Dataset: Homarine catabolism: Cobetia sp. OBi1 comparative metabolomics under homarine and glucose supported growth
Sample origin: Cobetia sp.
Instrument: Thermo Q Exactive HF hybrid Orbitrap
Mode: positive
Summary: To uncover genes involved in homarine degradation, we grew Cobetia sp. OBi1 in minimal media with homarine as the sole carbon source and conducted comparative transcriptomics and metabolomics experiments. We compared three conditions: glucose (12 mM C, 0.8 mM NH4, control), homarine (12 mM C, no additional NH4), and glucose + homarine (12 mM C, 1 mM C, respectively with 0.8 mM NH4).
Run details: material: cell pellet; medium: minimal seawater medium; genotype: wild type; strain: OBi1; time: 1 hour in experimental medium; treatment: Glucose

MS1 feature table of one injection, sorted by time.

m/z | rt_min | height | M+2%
237.946 | 1.51 | 8.2e3 | -
330.264 | 1.52 | 2.8e4 | -
358.295 | 1.52 | 1.3e4 | -
336.326 | 1.52 | 1.1e4 | -
318.228 | 1.52 | 9.8e3 | -
332.243 | 1.52 | 8.1e3 | -
795.629 | 1.52 | 7.7e3 | -
378.249 | 1.54 | 1.0e4 | -
488.301 | 1.54 | 1.0e4 | -
362.217 | 1.54 | 9.9e3 | -
493.327 | 1.54 | 9.8e3 | -
316.285 | 1.54 | 9.5e3 | -
128.071 | 1.54 | 8.9e3 | -
356.243 | 1.54 | 8.0e3 | -
408.223 | 1.56 | 2.5e4 | -
304.176 | 1.56 | 2.3e4 | -
302.233 | 1.56 | 1.9e4 | -
281.139 | 1.56 | 1.1e4 | -
316.249 | 1.56 | 9.7e3 | -
198.124 | 1.56 | 9.7e3 | -
243.183 | 1.56 | 9.6e3 | -
348.202 | 1.56 | 9.0e3 | -
306.191 | 1.56 | 8.3e3 | -
502.280 | 1.56 | 8.1e3 | -
300.217 | 1.57 | 6.0e4 | -
380.192 | 1.57 | 1.6e4 | -
140.011 | 1.57 | 1.2e4 | -
346.223 | 1.57 | 1.1e4 | -
405.210 | 1.57 | 9.2e3 | -
350.218 | 1.57 | 9.2e3 | -
185.184 | 1.57 | 8.4e3 | -
288.944 | 1.57 | 8.3e3 | -
78.956 | 1.57 | 8.1e3 | -
272.186 | 1.59 | 2.3e4 | -
255.159 | 1.59 | 1.9e4 | -
228.232 | 1.59 | 9.8e3 | -
332.207 | 1.59 | 9.5e3 | -
135.080 | 1.59 | 8.6e3 | -
82.066 | 1.59 | 7.9e3 | -
119.086 | 1.61 | 2.6e4 | -
269.211 | 1.61 | 1.7e4 | -
332.280 | 1.61 | 1.5e4 | -
445.234 | 1.61 | 1.4e4 | -
199.169 | 1.61 | 1.3e4 | -
442.462 | 1.61 | 1.0e4 | -
304.212 | 1.61 | 9.7e3 | -
117.139 | 1.61 | 8.3e3 | -
404.207 | 1.63 | 3.6e4 | -
387.180 | 1.63 | 1.7e4 | -
360.181 | 1.63 | 1.6e4 | -
199.144 | 1.63 | 8.5e3 | -
243.159 | 1.63 | 8.4e3 | -
130.065 | 1.63 | 8.2e3 | -
288.217 | 1.64 | 2.0e4 | -
316.212 | 1.64 | 1.8e4 | -
272.222 | 1.64 | 1.7e4 | -
195.138 | 1.64 | 1.2e4 | -
145.979 | 1.66 | 8.8e3 | -
284.186 | 1.68 | 1.8e4 | -
181.122 | 1.68 | 1.3e4 | -
183.078 | 1.68 | 1.1e4 | -
94.046 | 1.68 | 9.9e3 | -
304.248 | 1.68 | 9.3e3 | -
139.112 | 1.68 | 8.0e3 | -
260.222 | 1.68 | 8.0e3 | -
254.212 | 1.68 | 7.7e3 | -
158.154 | 1.69 | 4.4e4 | -
163.075 | 1.69 | 2.7e4 | -
192.138 | 1.69 | 2.4e4 | -
360.202 | 1.69 | 2.4e4 | -
290.196 | 1.69 | 2.1e4 | -
239.129 | 1.69 | 2.0e4 | -
167.107 | 1.69 | 1.9e4 | -
101.060 | 1.69 | 1.9e4 | -
172.170 | 1.69 | 1.6e4 | -
171.138 | 1.69 | 1.2e4 | -
288.181 | 1.69 | 1.1e4 | -
229.144 | 1.69 | 1.1e4 | -
216.160 | 1.69 | 1.1e4 | -
475.297 | 1.69 | 8.3e3 | -
183.138 | 1.69 | 8.1e3 | -
309.227 | 1.69 | 7.9e3 | -
217.107 | 1.71 | 3.2e4 | -
207.159 | 1.71 | 3.1e4 | -
274.201 | 1.71 | 2.9e4 | -
262.165 | 1.71 | 2.4e4 | -
224.186 | 1.71 | 2.0e4 | -
109.102 | 1.71 | 1.9e4 | -
329.153 | 1.71 | 1.5e4 | -
318.191 | 1.71 | 1.3e4 | -
211.133 | 1.71 | 1.3e4 | -
258.206 | 1.71 | 1.1e4 | -
191.164 | 1.71 | 1.0e4 | -
172.133 | 1.71 | 9.7e3 | -
225.149 | 1.71 | 9.0e3 | -
273.127 | 1.71 | 8.3e3 | -
252.181 | 1.71 | 8.1e3 | -
123.081 | 1.73 | 2.5e4 | -
113.060 | 1.73 | 2.0e4 | -
234.134 | 1.73 | 1.4e4 | -
